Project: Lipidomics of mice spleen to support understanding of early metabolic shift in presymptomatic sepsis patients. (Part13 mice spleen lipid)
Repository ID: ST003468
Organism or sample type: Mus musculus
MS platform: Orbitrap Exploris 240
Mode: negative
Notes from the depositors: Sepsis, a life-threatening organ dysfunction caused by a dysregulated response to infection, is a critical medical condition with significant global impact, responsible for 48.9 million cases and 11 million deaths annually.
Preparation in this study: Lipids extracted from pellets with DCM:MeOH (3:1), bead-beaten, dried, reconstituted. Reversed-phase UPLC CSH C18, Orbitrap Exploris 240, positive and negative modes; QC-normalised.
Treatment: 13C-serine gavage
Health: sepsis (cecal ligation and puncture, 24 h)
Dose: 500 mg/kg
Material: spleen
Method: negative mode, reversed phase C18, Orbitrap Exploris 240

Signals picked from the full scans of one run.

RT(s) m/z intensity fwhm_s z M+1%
142 553.009 3.5e5 3 - -
142 533.117 1.1e6 5 1 41
142 551.148 6.4e5 5 1 43
142 645.991 5.6e5 7 - -
142 601.006 5.4e5 5 - -
142 532.121 4.1e5 5 - -
142 561.039 2.6e5 5 - -
143 811.319 1.2e6 3 1 72
143 608.037 9.3e5 6 - -
143 594.014 7.3e5 6 1 43
143 551.086 7.2e5 5 - -
143 418.071 4.3e5 5 - -
143 621.091 2.4e5 5 - -
144 442.072 6.7e5 3 - -
144 567.088 9.2e5 3 1 40
144 440.074 5.5e5 3 - -
144 313.078 2.6e5 7 - -
144 408.161 2.4e5 3 - -
145 785.092 1.3e6 3 1 55
145 707.076 6.9e5 5 1 70
145 1022.156 2.9e5 4 1 91
145 868.218 2.3e5 3 - -
145 595.096 1.1e6 4 1 35
145 787.065 1.1e6 4 1 70
145 805.992 7.7e5 5 1 70
145 652.045 4.8e5 4 1 63
145 373.045 3.8e5 5 1 30
145 734.096 3.5e5 3 1 71
145 857.325 2.8e5 3 - -
145 656.067 2.6e5 3 - -
145 683.056 2.5e5 3 - -
145 816.022 2.4e5 3 - -
145 637.142 2.3e5 3 - -
145 691.997 2.1e5 3 - -
146 642.015 1.6e6 4 1 46
146 670.028 9.9e5 5 1 58
146 795.964 5.8e5 4 1 69
146 623.954 5.0e5 9 1 45
146 635.981 4.9e5 4 1 27
146 680.057 4.8e5 5 1 51
146 621.957 4.2e5 5 1 39
146 571.111 1.8e5 3 - -
147 659.999 5.7e5 5 1 56
147 663.996 2.3e5 5 - -
149 207.837 3.3e5 29 - -
151 547.092 4.6e5 7 1 37
151 566.017 1.7e5 5 1 46
154 711.072 1.8e5 12 1 63
156 607.059 7.9e5 4 1 45
156 625.984 2.8e5 4 1 43
156 615.955 2.7e5 4 1 42
158 468.150 2.0e5 4 1 25
158 504.128 2.0e5 3 1 22
158 547.092 1.8e5 5 1 36
160 680.057 1.8e5 5 1 67
161 671.099 4.5e5 4 1 61
161 785.093 2.0e5 4 1 57
162 465.304 8.2e5 5 1 29
163 205.840 3.2e5 30 - -
165 341.049 2.5e5 29 - -
168 651.103 1.1e6 5 1 54
168 670.028 7.6e5 5 1 53
168 680.057 4.4e5 5 1 46
168 215.868 2.6e5 27 - -
168 255.822 1.9e5 26 - -
169 221.025 2.9e5 29 - -
169 493.242 2.9e5 28 1 26
169 299.002 2.2e5 27 - -
169 217.866 2.0e5 26 - -
169 257.819 1.7e5 27 - -
170 210.950 7.3e5 28 - -
170 219.845 6.8e5 28 - -
170 221.842 4.4e5 27 - -
174 771.993 9.6e5 8 1 49
174 794.030 6.0e5 8 - -
174 740.012 5.3e5 8 - -
174 699.124 3.9e5 8 - -
174 804.058 3.8e5 8 - -
174 770.130 2.7e5 7 - -
174 767.052 2.4e5 9 - -
174 745.117 1.9e5 3 - -
174 749.044 6.0e5 9 - -
174 732.023 3.4e5 8 - -
174 502.859 2.9e5 6 - -
174 798.025 2.7e5 2 - -
174 201.071 2.6e5 7 - -
174 771.128 2.4e5 6 - -
175 775.104 8.6e5 8 1 51
175 1314.198 6.0e5 7 - -
175 680.159 4.4e5 6 - -
175 1295.274 4.4e5 6 - -
175 700.124 3.1e5 7 - -
175 698.128 2.8e5 6 - -
175 570.846 2.7e5 9 - -
175 701.047 2.3e5 6 - -
175 285.065 2.1e5 5 - -
175 742.136 2.1e5 6 - -
175 310.931 1.9e5 5 - -
176 203.087 1.5e6 5 - -
176 635.150 1.1e6 5 1 54
176 225.025 9.1e5 5 - -
176 709.078 5.7e5 5 1 62
176 203.074 5.4e5 6 - -
176 672.149 4.2e5 7 - -
176 689.138 4.0e5 6 - -
176 690.137 3.4e5 5 - -
176 699.049 3.0e5 6 - -
176 651.124 3.0e5 3 - -
176 700.050 2.8e5 5 - -
176 771.037 2.8e5 5 - -
176 1271.232 2.4e5 6 - -
176 754.039 2.3e5 8 - -
176 822.064 2.3e5 8 - -
176 752.042 2.1e5 8 - -
176 752.082 2.1e5 8 - -
176 775.988 2.0e5 6 - -
176 741.012 2.0e5 8 - -
176 299.043 1.2e6 5 - -
176 224.027 1.1e6 5 - -
176 769.995 8.2e5 8 1 57
176 433.102 5.2e5 5 - -
176 359.083 4.8e5 4 - -
176 769.129 3.9e5 7 - -
176 697.127 3.4e5 9 - -
176 755.040 3.1e5 5 - -
176 685.151 3.0e5 3 - -
176 434.872 2.7e5 15 - -
176 758.073 2.6e5 8 - -
176 751.043 2.6e5 7 - -
176 769.041 2.4e5 7 - -
176 462.116 2.4e5 13 - -
176 227.494 2.1e5 5 - -
176 638.834 1.8e5 8 - -
177 1278.222 6.5e5 6 1 54
177 730.119 6.2e5 8 1 20
177 738.081 5.3e5 5 - -
177 757.027 4.8e5 8 1 76
177 739.081 4.4e5 6 - -
177 315.057 3.7e5 3 - -
177 740.080 3.5e5 5 - -
177 753.043 2.4e5 5 - -
178 739.013 1.0e6 8 - -
178 650.126 5.6e5 6 - -
178 793.110 3.8e5 8 1 77
178 741.135 3.6e5 7 - -
178 1315.196 2.6e5 6 - -
178 691.135 2.6e5 6 - -
178 750.043 2.4e5 8 - -
178 796.028 6.0e5 8 1 64
178 805.059 2.6e5 7 1 67
179 745.116 9.8e5 6 1 63
179 655.068 4.4e5 6 1 56
179 795.030 4.3e5 8 - -
179 733.024 2.1e5 3 - -
179 991.418 4.3e5 3 1 98
179 742.051 3.3e5 8 - -
180 711.073 2.9e5 8 1 59
181 518.143 8.0e5 4 1 25
181 502.223 5.3e5 5 1 30
181 954.282 2.9e5 6 1 83
181 522.136 2.3e5 3 1 23
181 935.357 2.1e5 7 1 89
181 492.195 1.1e6 4 1 23
181 473.270 7.5e5 4 1 36
181 505.051 6.3e5 4 1 41
181 445.275 3.7e5 4 - -
181 505.172 3.6e5 4 1 20
181 631.078 3.3e5 5 1 61
181 486.159 3.3e5 4 - -
181 480.170 2.2e5 3 - -
181 964.309 1.8e5 5 1 85
182 355.158 4.6e5 4 - -
182 374.132 3.4e5 5 1 17
182 421.226 3.3e5 5 - -
182 299.026 3.2e5 5 - -
182 791.123 3.1e5 3 1 67
182 356.166 1.8e5 4 - -
182 431.033 1.7e5 4 1 38
183 641.107 1.0e6 5 1 52
183 373.045 6.4e5 5 1 28
183 426.103 2.4e5 5 - -
183 467.190 2.1e5 6 1 28
183 594.395 2.0e5 4 - -
183 416.074 7.9e5 5 1 21
183 384.161 3.2e5 6 1 28
184 420.068 2.3e5 5 - -
185 734.019 1.2e6 3 1 56
185 746.045 1.1e6 4 1 53
185 219.845 4.2e5 7 - -
185 729.119 2.3e5 3 - -
185 207.837 2.1e5 7 - -
185 205.840 1.9e5 7 - -
186 210.950 5.3e5 5 - -
186 256.955 4.3e5 9 - -
186 651.101 3.4e5 2 - -
186 221.842 2.9e5 8 - -
186 670.029 2.3e5 2 1 49
186 299.002 2.1e5 4 - -
186 729.995 1.7e5 4 - -
187 522.136 6.3e5 3 - -
